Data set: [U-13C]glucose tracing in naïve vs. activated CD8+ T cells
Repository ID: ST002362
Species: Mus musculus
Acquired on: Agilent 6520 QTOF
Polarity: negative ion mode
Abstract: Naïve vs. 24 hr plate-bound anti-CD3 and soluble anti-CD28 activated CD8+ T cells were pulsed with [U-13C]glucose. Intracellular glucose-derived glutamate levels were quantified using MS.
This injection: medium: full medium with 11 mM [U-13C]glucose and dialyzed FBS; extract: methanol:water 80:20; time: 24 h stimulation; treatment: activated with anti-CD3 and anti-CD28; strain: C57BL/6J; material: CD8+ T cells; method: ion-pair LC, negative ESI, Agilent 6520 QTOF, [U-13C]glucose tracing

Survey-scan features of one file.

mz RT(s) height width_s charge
928.833 386 3.5e3 2 1
521.910 386 3.3e3 3 1
442.891 386 2.9e3 2 -
714.845 386 2.5e3 2 1
374.905 386 2.5e3 2 -
646.857 386 2.4e3 2 -
996.823 386 2.2e3 2 1
782.830 386 2.1e3 2 1
1064.810 386 1.7e3 1 1
850.820 386 1.5e3 1 -
306.919 387 3.3e3 2 -
578.868 387 2.8e3 2 -
1132.795 387 1.4e3 1 1
1035.788 387 1.2e3 2 -
831.828 387 1.2e3 2 -
1024.770 387 3.6e3 1 -
1092.756 387 2.0e3 2 -
104.953 387 1.8e3 3 -
469.910 387 1.4e3 3 -
899.816 387 1.3e3 2 -
1160.746 387 1.2e3 1 -
888.796 387 4.7e3 1 -
956.784 387 4.5e3 1 1
605.886 387 1.4e3 1 -
537.898 387 1.4e3 2 -
946.758 387 1.2e3 2 -
878.769 387 1.2e3 2 -
695.854 387 1.2e3 2 -
480.871 387 2.4e3 2 -
582.849 387 1.6e3 2 -
650.840 387 1.4e3 2 -
611.839 387 1.3e3 3 -
718.828 387 1.3e3 1 -
380.871 387 1.2e3 1 -
690.800 388 4.0e3 4 -
758.789 388 3.6e3 3 -
668.819 388 3.8e3 4 -
622.812 388 1.8e3 3 -
832.743 388 1.6e3 4 -
900.725 388 1.5e3 4 -
600.830 388 4.7e3 5 -
154.971 388 1.6e3 6 -
244.897 388 1.3e3 5 -
301.080 388 1.3e3 2 -
312.885 388 1.3e3 3 -
303.040 388 1.2e3 3 -
230.077 389 1.9e3 4 -
224.015 389 5.0e3 2 -
230.079 389 1.9e3 2 -
186.939 389 1.7e3 6 -
100.030 389 1.5e3 2 -
227.025 389 3.5e3 2 -
298.065 389 3.4e3 3 -
154.062 389 2.5e3 3 -
89.042 389 2.2e3 3 -
110.045 389 2.0e3 3 -
86.986 389 2.0e3 7 -
88.040 389 1.4e3 3 -
273.121 389 1.2e3 1 -
159.037 389 4.4e3 2 -
136.051 389 3.0e3 3 -
276.130 389 1.5e3 2 -
91.046 389 1.3e3 2 -
433.942 389 1.3e3 2 -
119.036 390 3.7e3 5 -
810.761 390 2.4e3 4 -
742.772 390 3.5e3 5 -
890.679 390 2.5e3 4 -
884.714 390 2.4e3 4 -
214.933 390 3.8e3 6 -
748.739 390 3.8e3 3 -
300.933 390 3.1e3 5 -
136.983 390 2.6e3 7 -
612.767 390 2.5e3 3 -
868.698 390 2.3e3 4 -
754.705 390 1.8e3 4 -
726.763 390 1.4e3 2 -
583.794 390 1.3e3 3 -
1032.624 390 1.3e3 3 -
546.816 390 1.2e3 3 -
442.873 391 3.2e3 2 -
288.887 391 2.2e3 5 -
575.787 391 1.7e3 2 -
688.761 391 1.4e3 2 -
725.732 391 1.2e3 2 -
732.722 391 4.9e3 3 -
451.824 391 2.3e3 3 -
646.758 391 1.7e3 2 -
649.745 391 1.7e3 2 -
533.785 391 1.6e3 2 -
567.776 391 1.6e3 2 -
504.814 391 1.4e3 2 -
590.789 391 1.3e3 2 -
380.854 391 3.7e3 5 -
612.762 391 2.8e3 4 -
874.663 391 2.4e3 3 -
568.796 391 1.9e3 4 -
462.811 391 1.8e3 2 -
451.820 391 1.7e3 2 -
683.736 391 1.6e3 2 -
541.793 391 1.6e3 3 -
496.808 391 1.6e3 3 -
440.829 391 1.5e3 2 -
720.724 391 1.5e3 2 -
146.946 391 1.3e3 5 -
604.757 391 1.3e3 3 -
643.771 391 1.3e3 2 -
260.891 391 1.2e3 5 -
530.800 391 1.2e3 2 -
511.802 391 2.5e3 3 -
664.737 391 2.4e3 4 -
806.681 391 2.3e3 2 -
578.779 391 2.0e3 2 -
567.782 391 1.8e3 2 -
713.723 391 1.7e3 3 -
507.801 391 1.2e3 3 -
926.639 392 3.8e3 3 -
948.625 392 2.4e3 3 -
582.772 392 2.4e3 3 -
964.632 392 2.3e3 3 -
852.680 392 2.1e3 3 -
154.928 392 2.1e3 7 -
593.762 392 1.9e3 1 -
653.744 392 1.7e3 3 -
844.671 392 1.6e3 2 -
915.645 392 1.5e3 2 -
638.756 392 1.4e3 3 -
975.627 392 1.4e3 2 -
724.710 392 1.4e3 3 -
955.973 392 4.4e3 5 1
691.741 392 3.4e3 3 -
571.782 392 3.2e3 2 -
631.763 392 2.6e3 3 -
702.731 392 2.5e3 2 -
833.682 392 2.1e3 2 -
1068.590 392 1.9e3 2 -
615.830 392 1.4e3 3 -
1035.606 392 1.3e3 2 -
560.789 392 4.0e3 2 -
489.819 392 3.2e3 3 -
822.690 392 3.0e3 3 -
942.650 392 2.8e3 4 -
893.660 392 2.0e3 2 -
773.707 392 1.8e3 3 -
686.791 392 1.6e3 4 -
757.767 392 1.4e3 3 -
222.045 392 1.3e3 2 -
904.652 392 4.4e3 3 -
800.707 392 4.1e3 4 -
1024.612 392 3.0e3 3 -
751.718 392 2.9e3 3 -
238.911 392 2.8e3 4 -
871.677 392 2.3e3 2 -
379.144 392 2.0e3 2 -
593.848 392 2.0e3 3 -
340.859 392 1.9e3 4 -
664.813 392 1.8e3 2 -
746.778 392 1.6e3 2 -
675.807 392 1.6e3 1 -
1013.620 392 1.6e3 2 -
1062.609 392 1.5e3 2 -
1084.591 392 1.4e3 2 -
817.739 392 1.3e3 3 -
653.826 392 1.2e3 2 -
609.779 393 4.5e3 3 -
669.759 393 4.0e3 2 -
980.645 393 3.9e3 2 -
789.717 393 3.4e3 2 -
1002.629 393 3.1e3 2 -
811.699 393 2.6e3 2 -
931.660 393 2.3e3 2 -
991.636 393 2.3e3 2 -
1122.586 393 1.9e3 1 -
953.641 393 1.7e3 2 -
1051.617 393 1.7e3 2 -
222.048 393 1.6e3 2 -
1144.571 393 1.5e3 2 -
1073.597 393 1.5e3 2 -
604.838 393 1.4e3 3 -
729.737 393 4.4e3 2 -
778.724 393 4.1e3 2 -
220.049 393 3.9e3 2 -
898.685 393 3.4e3 1 -
909.677 393 3.1e3 2 -
849.696 393 3.0e3 2 -
1018.642 393 2.9e3 1 1
920.663 393 2.8e3 2 -
467.838 393 2.6e3 2 -
1040.623 393 2.4e3 2 -
1100.606 393 2.3e3 1 -
969.656 393 2.2e3 2 -
1029.638 393 2.2e3 2 -
878.691 393 1.7e3 1 -
1111.595 393 1.6e3 1 -
1013.300 393 1.4e3 1 -
846.029 393 1.4e3 1 -
973.314 393 1.3e3 1 -
926.008 393 1.2e3 1 -
1180.583 393 1.2e3 1 -
958.665 393 4.9e3 2 -
